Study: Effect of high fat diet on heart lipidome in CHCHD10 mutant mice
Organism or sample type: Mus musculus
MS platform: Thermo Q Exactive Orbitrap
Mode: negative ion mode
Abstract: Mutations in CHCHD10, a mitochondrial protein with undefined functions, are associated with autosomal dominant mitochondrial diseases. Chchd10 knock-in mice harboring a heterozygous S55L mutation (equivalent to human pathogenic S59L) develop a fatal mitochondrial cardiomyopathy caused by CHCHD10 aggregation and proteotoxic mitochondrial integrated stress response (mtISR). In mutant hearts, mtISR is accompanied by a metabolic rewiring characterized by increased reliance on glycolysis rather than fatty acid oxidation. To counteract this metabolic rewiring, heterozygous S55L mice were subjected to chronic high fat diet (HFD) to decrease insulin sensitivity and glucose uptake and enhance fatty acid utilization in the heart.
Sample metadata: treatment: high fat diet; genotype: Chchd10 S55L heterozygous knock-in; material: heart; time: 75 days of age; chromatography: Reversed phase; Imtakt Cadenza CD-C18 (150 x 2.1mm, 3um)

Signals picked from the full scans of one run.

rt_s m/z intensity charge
1233 712.5661 1.3e5 1
1233 870.6523 8.7e4 1
1233 984.5534 8.4e4 1
1233 732.5530 7.8e4 -
1233 778.3572 6.2e4 -
1233 940.5666 5.3e4 -
1234 872.5793 2.3e5 1
1234 1033.7149 7.0e4 1
1235 662.5734 5.5e5 1
1235 762.6031 5.0e5 1
1235 679.5636 4.5e5 1
1235 788.6179 1.4e5 -
1235 652.5453 1.3e5 -
1235 843.5914 1.3e5 -
1235 864.5657 1.1e5 -
1235 735.4750 8.7e4 -
1235 715.4173 7.5e4 1
1235 826.5611 7.3e4 1
1235 894.6227 5.9e4 -
1235 1322.3305 5.5e4 -
1237 822.6037 3.9e5 1
1237 590.5502 3.6e5 1
1237 1007.7002 1.1e5 1
1237 1022.7362 5.4e4 -
1238 1058.6980 9.2e4 1
1238 1370.1303 8.3e4 1
1238 959.6426 7.6e4 -
1238 787.5236 7.2e4 -
1238 996.6160 6.8e4 1
1239 928.6268 3.2e5 1
1239 695.5470 1.2e5 1
1239 777.6375 9.5e4 -
1239 1451.8608 6.5e4 1
1239 945.6152 6.0e4 -
1240 705.5793 6.2e5 1
1240 1383.8733 5.2e5 1
1240 877.6291 2.7e5 1
1240 770.5324 1.9e5 1
1240 692.3402 1.2e5 1
1240 889.6723 1.0e5 1
1240 936.6700 9.1e4 1
1240 1320.1166 7.5e4 1
1240 814.5434 7.2e4 -
1240 789.6211 6.1e4 -
1240 864.5351 5.9e4 -
1240 1558.1557 5.9e4 -
1240 1560.1700 5.3e4 -
1241 796.5478 5.6e5 1
1241 942.6519 4.5e5 1
1241 993.6505 4.3e5 1
1241 872.6835 4.0e5 1
1241 1591.2525 3.9e5 1
1241 851.6136 2.7e5 1
1241 1541.2375 2.7e5 1
1241 841.5717 1.8e5 1
1241 678.5606 1.6e5 -
1241 987.6349 1.5e5 1
1241 1010.6414 1.3e5 1
1241 214.4215 1.3e5 -
1241 998.7527 1.1e5 1
1241 1508.1439 8.3e4 1
1241 1166.7753 7.5e4 -
1241 944.7066 7.1e4 1
1241 971.6533 6.9e4 1
1241 1009.6233 6.4e4 -
1241 1044.6085 6.2e4 -
1241 1557.2332 6.1e4 -
1241 786.5204 5.8e4 -
1241 919.5983 5.4e4 -
1241 858.3444 5.3e4 -
1242 941.6352 1.9e5 -
1242 819.6621 1.4e5 1
1242 774.5819 1.3e5 1
1242 909.6448 1.3e5 -
1242 1002.5993 1.0e5 1
1242 784.5848 8.9e4 -
1242 650.9500 7.9e4 -
1242 790.5969 7.8e4 -
1242 1145.7417 7.5e4 1
1242 1061.6409 7.3e4 -
1242 970.5990 6.8e4 -
1242 1407.5584 5.9e4 -
1242 214.6723 5.9e4 -
1242 901.7010 5.6e4 -
1242 930.6333 5.4e4 -
1242 858.5222 5.4e4 -
1242 908.5319 5.3e4 -
1244 902.6100 2.2e5 1
1244 870.6221 1.7e5 1
1244 800.6619 6.8e4 -
1244 800.6187 5.6e4 1
1245 910.6547 2.2e5 -
1246 863.6882 3.6e5 1
1246 1515.2221 1.9e5 1
1247 917.6403 3.3e5 1
1247 814.6419 3.3e5 1
1247 1565.2360 2.0e5 1
1247 750.5812 1.9e5 1
1247 236.1053 1.3e5 -
1247 864.6545 7.5e4 -
1247 979.5911 6.6e4 1
1247 987.7106 6.1e4 2
1248 844.6081 5.6e5 1
1248 883.6292 2.0e5 -
1248 961.6186 1.8e5 1
1248 207.9177 1.6e5 -
1248 972.7404 1.6e5 1
1248 883.6913 1.2e5 1
1248 945.6422 7.8e4 1
1248 208.1685 7.3e4 -
1248 832.2975 7.0e4 -
1248 1394.0476 5.7e4 2
1248 1097.8296 5.3e4 1
1249 915.6258 3.2e5 -
1249 858.6144 1.3e5 -
1249 894.6225 9.0e4 1
1249 840.6554 7.7e4 -
1249 1029.6038 5.9e4 -
1250 889.6185 3.1e5 1
1250 912.6710 1.9e5 -
1250 976.5854 1.5e5 1
1250 1567.2489 1.4e5 1
1250 841.6615 6.7e4 -
1250 843.5903 5.7e4 -
1250 958.6094 5.4e4 -
1252 798.5601 1.1e5 1
1252 983.6127 9.4e4 -
1252 906.6098 7.9e4 1
1252 1018.5941 7.8e4 1
1252 932.6167 6.0e4 -
1253 916.6374 6.1e5 -
1253 967.6351 5.8e5 1
1253 807.6111 3.6e5 1
1253 848.5803 2.0e5 1
1253 984.6254 1.9e5 1
1253 792.5927 1.5e5 1
1253 1035.6244 1.3e5 1
1253 816.5884 6.0e4 -
1254 1163.7514 3.6e5 1
1254 680.5442 9.6e4 -
1254 957.6055 9.4e4 -
1254 1052.6121 7.1e4 1
1254 817.5715 5.7e4 -
1255 822.5654 2.8e5 1
1255 933.6287 1.3e5 1
1255 604.5258 6.7e4 -
1256 886.6546 5.3e5 1
1256 839.5562 1.6e5 1
1256 1237.7630 1.2e5 -
1256 699.5912 7.3e4 -
1256 890.5512 6.5e4 1
1256 954.6429 6.1e4 1
1256 1001.6134 6.0e4 -
1256 916.5676 5.6e4 1
1258 1211.7492 4.3e5 1
1258 673.5740 3.0e5 1
1258 1031.7334 2.8e5 1
1258 769.6239 2.6e5 1
1258 1241.7981 1.1e5 1
1258 1464.9635 8.2e4 -
1260 646.5560 8.7e4 -
1261 692.5449 1.8e5 1
1261 725.6060 1.3e5 1
1261 866.5912 7.4e4 1
1262 798.6030 4.0e5 1
1262 848.6174 1.7e5 1
1262 889.5693 1.2e5 1
1262 578.5509 8.1e4 1
1262 824.5785 7.6e4 1
1262 737.5951 6.9e4 1
1262 1296.7269 6.2e4 -
1262 940.5676 6.2e4 1
1262 862.5537 5.4e4 -
1263 840.5755 3.7e5 1
1263 656.5845 3.0e5 1
1263 872.5797 2.2e5 1
1263 693.5794 2.0e5 -
1263 857.5670 1.9e5 1
1263 907.6944 1.6e5 1
1263 708.6160 1.4e5 1
1263 882.5456 1.1e5 1
1263 1463.9595 1.1e5 -
1263 1036.7521 7.6e4 -
1263 666.5610 6.2e4 -
1263 925.5525 6.0e4 1
1263 844.5479 5.9e4 -
1263 809.5683 5.9e4 1
1263 899.5368 5.6e4 -
1265 814.5590 3.8e5 1
1265 1004.7266 3.3e5 1
1265 676.5891 2.8e5 1
1265 831.5518 1.8e5 1
1265 908.5624 1.0e5 1
1265 1238.7659 9.1e4 -
1265 889.7431 7.9e4 1
1265 776.6219 7.5e4 -
1265 944.6669 6.9e4 -
1265 835.5826 6.4e4 1
1265 830.5435 5.7e4 -
1265 1203.7822 5.4e4 1
